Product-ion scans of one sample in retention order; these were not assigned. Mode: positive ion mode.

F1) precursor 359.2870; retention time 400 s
strong, >30%: [95.0838 107.0838 109.0997 121.0993 133.1004 135.1156 149.1312]
medium, 5-30%: [93.0680 147.1147 163.1466]

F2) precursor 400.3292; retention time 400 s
strong, >30%: [107.0839 109.0997 121.0999 133.1000 135.1158 147.1162 149.1308 163.1468 323.2725 359.2938]

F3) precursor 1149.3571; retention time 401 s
strong, >30%: [359.2939 399.2866 755.5297]
medium, 5-30%: [341.2825 357.2774 360.2964 400.2885 756.5271 773.5357 774.5414]

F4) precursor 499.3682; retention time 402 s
strong, >30%: [451.2713 499.3741]
medium, 5-30%: [184.0731 236.1492 415.2487 433.2600 434.2731 469.3661 470.3680 497.3613]

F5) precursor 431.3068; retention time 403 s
strong, >30%: [147.1149 161.1313 173.1320 187.1472 255.2111 273.2208 299.2367 395.2953 413.3045 429.3178]

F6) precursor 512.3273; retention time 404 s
strong, >30%: [135.1159 149.1313 154.0482 177.1259 236.0916 323.2722 341.2838 494.3266 495.3293]
medium, 5-30%: [163.1474]

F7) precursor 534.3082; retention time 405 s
strong, >30%: [104.1080 184.0708 516.3083]
medium, 5-30%: [128.1059 185.0725 195.0973 240.0951 243.2000 341.2749 451.2811]

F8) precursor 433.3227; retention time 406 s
strong, >30%: [161.1317 255.2099 273.2201 384.3265]
medium, 5-30%: [147.1165 253.1980 256.2145 274.2269 289.2144 401.3580]

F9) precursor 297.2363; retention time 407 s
strong, >30%: [95.0830 105.0685 121.0997 147.1151]
medium, 5-30%: [93.0679 107.0832 119.0854 135.1171 145.0991 165.1252]

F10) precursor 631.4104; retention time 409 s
strong, >30%: [335.1904 353.1996]
medium, 5-30%: [253.1133 269.1052 271.1202 319.2213 335.2484 354.2015 371.2144]
weak, <5%: [287.1132]

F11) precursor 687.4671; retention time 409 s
strong, >30%: [319.2233 391.2467]
medium, 5-30%: [320.2301 331.2193 392.2430]

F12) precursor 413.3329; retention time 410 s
strong, >30%: [151.0744 191.1061]
medium, 5-30%: [149.1324 152.0787 153.0785 177.0940 192.1071 205.1214 213.1632]
weak, <5%: [165.0899]

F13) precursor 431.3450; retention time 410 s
strong, >30%: [151.0740 161.1308 253.1926 271.2053 289.2155]
medium, 5-30%: [147.1129 173.1335 179.1071 191.1057 290.2203]

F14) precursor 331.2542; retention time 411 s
strong, >30%: [119.0847]
medium, 5-30%: [91.0501 104.0638 117.0672 120.0871 203.1795 212.2351 213.2396]
weak, <5%: [203.1017 225.1281]

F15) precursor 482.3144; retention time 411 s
strong, >30%: [187.1480 341.3039]
medium, 5-30%: [155.0078 161.1317 173.1323 191.1777 233.1575 247.1652 310.3098 342.3065]

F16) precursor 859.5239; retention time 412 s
strong, >30%: [157.1066 181.0251 218.9983 259.1219 285.1290 341.3073 491.2311 622.0497 731.4093]

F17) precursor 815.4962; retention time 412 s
strong, >30%: [155.0700 184.0699 253.1564 319.2212 327.3012 552.5444 553.5347 554.5513 622.0279]
medium, 5-30%: [574.5773]

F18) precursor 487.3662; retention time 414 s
strong, >30%: [250.0717]
medium, 5-30%: [164.0325 165.0914 166.0489 232.0618 233.1582 251.0752 343.3213 449.2599 485.3667]

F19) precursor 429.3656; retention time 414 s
strong, >30%: [149.0957]
medium, 5-30%: [105.0672 121.0989 137.0581 150.0966 151.0750 191.1074 255.2112 273.2211]
weak, <5%: [192.1075]

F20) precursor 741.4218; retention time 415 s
strong, >30%: [211.1332 219.2072 255.2101 337.1718 339.2204 389.1649 579.3245 581.4113 683.4332 684.4341]

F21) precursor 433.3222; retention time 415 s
strong, >30%: [255.2103 273.2209]
medium, 5-30%: [147.1147 159.1149 161.1307 173.1325 256.2125 274.2241 415.3198]
weak, <5%: [357.2781]

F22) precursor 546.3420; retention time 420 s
strong, >30%: [104.1060 487.2794]
medium, 5-30%: [146.9807 341.3037 488.2813 546.3499]
weak, <5%: [184.0750 342.3087 489.2842]

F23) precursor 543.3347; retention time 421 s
strong, >30%: [104.1056 341.3051 487.2789]
medium, 5-30%: [86.0932 146.9788 184.0703 240.0995 477.2275 488.2847 506.3582]

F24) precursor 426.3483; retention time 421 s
strong, >30%: [85.0266 144.1015 324.3234]
medium, 5-30%: [86.0290 121.0978 149.0916 149.1320 163.1463 165.0829 367.2813]

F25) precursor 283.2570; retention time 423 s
strong, >30%: [93.0680 95.0828 97.0630 97.0988 107.0842 109.0996 121.1008 135.1156 149.1308 177.1613]

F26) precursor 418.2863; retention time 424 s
strong, >30%: [136.0371 152.0345]
medium, 5-30%: [108.0417 154.0477 180.0278 204.0626 218.0799 232.0966 246.1093 400.2838]

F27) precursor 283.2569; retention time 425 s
strong, >30%: [91.0529 93.0679 95.0839 97.0642 97.0999 107.0839 109.0998 121.0996 135.1152 149.1312]

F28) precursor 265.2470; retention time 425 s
strong, >30%: [91.0527 93.0683 95.0827 97.0637 107.0826 109.1005 121.0993 135.1151 149.1309]
medium, 5-30%: [111.0789]

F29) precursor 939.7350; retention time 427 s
strong, >30%: [357.2307 639.4865 640.4897]
medium, 5-30%: [339.2197 358.2341 375.2410 641.4932]

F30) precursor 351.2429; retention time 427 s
strong, >30%: [123.0688 179.1405 287.1443 339.2180 349.2782]
medium, 5-30%: [116.9891 121.0998 173.0974 248.2032]

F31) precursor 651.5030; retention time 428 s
strong, >30%: [351.2497]
medium, 5-30%: [323.2551 352.2534]

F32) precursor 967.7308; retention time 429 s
strong, >30%: [357.2319 667.4817 668.4836]
medium, 5-30%: [339.2188 358.2349 375.2413 639.4858 640.4901 669.4858]
weak, <5%: [376.2462]

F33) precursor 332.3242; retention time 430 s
strong, >30%: [91.0530 240.2675 332.3283]
medium, 5-30%: [92.0562 95.0822 105.0680 119.0836 131.0821 241.2688 257.2309]

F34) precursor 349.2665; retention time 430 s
strong, >30%: [179.1415]
medium, 5-30%: [123.0806 180.1462]
weak, <5%: [193.1562 295.1932]

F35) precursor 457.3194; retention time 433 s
strong, >30%: [149.0988 165.0905 321.2776 455.3369]
medium, 5-30%: [149.1333 157.1035 253.1935 271.2002 295.1963 339.2158]

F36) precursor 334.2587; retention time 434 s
strong, >30%: [91.0527 240.2664 332.3321]
medium, 5-30%: [98.9757 119.0844 135.1170 186.1317 241.2702]
weak, <5%: [123.1176 295.1971]

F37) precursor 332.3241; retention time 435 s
strong, >30%: [91.0530 240.2685]
medium, 5-30%: [149.0958 241.2676 295.1963]
weak, <5%: [92.0542 203.1076]

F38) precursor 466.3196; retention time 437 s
strong, >30%: [294.3154]
medium, 5-30%: [155.0091 295.3192 312.3244 313.3271]
weak, <5%: [165.0877 392.2942 466.3252]

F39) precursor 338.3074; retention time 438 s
strong, >30%: [268.3008]
medium, 5-30%: [269.3009]

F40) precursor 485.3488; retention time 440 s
strong, >30%: [321.2736]
medium, 5-30%: [86.0960 97.0678 166.0903 194.0178 227.0577 322.2779 323.2807 445.2590 483.3509]

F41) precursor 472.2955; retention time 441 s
strong, >30%: [178.0480 196.0608]
medium, 5-30%: [134.0581 153.0415 160.0384 179.0540 197.0660 238.0654 372.2511]
weak, <5%: [454.2921]

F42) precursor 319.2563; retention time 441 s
strong, >30%: [95.0467 113.0581]
medium, 5-30%: [91.0512 95.0862 105.0695 107.0835 114.0632 117.0695 131.0838 165.0906]

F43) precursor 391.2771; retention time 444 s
strong, >30%: [137.0580 177.0908]
medium, 5-30%: [109.0638 138.0644 163.0740 165.0892 178.0931 191.1067]
weak, <5%: [205.1223]

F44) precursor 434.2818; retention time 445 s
strong, >30%: [136.0385]
medium, 5-30%: [97.1014 107.0848 109.0998 123.1139 141.1241 154.0488 253.2527 276.1617 416.2895]

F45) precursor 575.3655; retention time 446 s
strong, >30%: [517.3721]
medium, 5-30%: [145.1062 166.0530 177.1310 195.0956 233.1506 359.2518 377.2683 491.2059 492.1978]

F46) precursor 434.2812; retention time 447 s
strong, >30%: [136.0379 154.0488]
medium, 5-30%: [95.0843 107.0841 109.0984 123.1149 137.0415 141.1266 276.1599 416.2801]

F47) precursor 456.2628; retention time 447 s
strong, >30%: [438.2627 439.2649]
medium, 5-30%: [107.0842 109.1037 111.0773 149.0951 160.0401 237.1077 333.2034 425.2307]

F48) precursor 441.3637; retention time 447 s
strong, >30%: [165.0905]
medium, 5-30%: [95.0866 107.0864 135.1169 159.1163 161.1314 163.1450 189.1600 203.1811 313.2682]

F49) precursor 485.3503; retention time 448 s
strong, >30%: [321.2764]
medium, 5-30%: [322.2778]
weak, <5%: [187.0718]

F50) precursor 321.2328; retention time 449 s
strong, >30%: [91.0527 95.0503 105.0691 107.0853 113.0582 117.0674 131.0841 145.1016 159.1152 171.1163]

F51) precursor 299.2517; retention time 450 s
strong, >30%: [95.0840 105.0682 107.0836 109.0984 123.1156 133.0989 141.1258 147.1151]
medium, 5-30%: [91.0507 119.0810]

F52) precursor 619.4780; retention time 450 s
strong, >30%: [321.2392]
medium, 5-30%: [322.2430 540.0057]

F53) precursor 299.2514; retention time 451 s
strong, >30%: [81.0679 95.0841 105.0665 107.0832 109.0995 119.0847 121.1003 123.1149 133.0993 141.1253]

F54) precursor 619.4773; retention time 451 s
strong, >30%: [321.2394]
medium, 5-30%: [322.2429]

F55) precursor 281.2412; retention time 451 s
strong, >30%: [91.0519 95.0836 105.0679 107.0838 109.0991 119.0839 123.1143]
medium, 5-30%: [121.1004 161.1299 183.1757]

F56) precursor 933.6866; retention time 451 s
strong, >30%: [635.4556 636.4590]
medium, 5-30%: [337.2039 355.2154 373.2258 637.4625]
weak, <5%: [356.2186]

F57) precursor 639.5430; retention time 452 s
strong, >30%: [299.2575]
medium, 5-30%: [109.0992 141.1261 245.2263 253.2519 263.2365 281.2468 300.2621 323.2932 343.2223]

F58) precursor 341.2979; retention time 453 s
strong, >30%: [93.0685 95.0840 105.0681 107.0837 109.1007 119.0839 121.0994 133.0986 135.1152 337.2025]

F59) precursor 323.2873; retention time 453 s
strong, >30%: [91.0537 93.0679 95.0829 105.0689 107.0832 109.0988 119.0854 121.0998 133.0999 135.1154]

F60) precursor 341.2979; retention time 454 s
strong, >30%: [91.0531 93.0685 95.0837 105.0681 107.0842 109.0992 119.0846 121.0993 133.0995 135.1147]

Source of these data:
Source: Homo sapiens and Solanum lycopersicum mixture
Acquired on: maXis
Preparation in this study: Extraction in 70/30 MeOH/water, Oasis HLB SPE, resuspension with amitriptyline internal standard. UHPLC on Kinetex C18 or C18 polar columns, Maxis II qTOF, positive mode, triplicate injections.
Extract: 70/30 methanol/water, SPE Oasis HLB
Material: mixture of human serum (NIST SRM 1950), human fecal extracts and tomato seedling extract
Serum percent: 40
Data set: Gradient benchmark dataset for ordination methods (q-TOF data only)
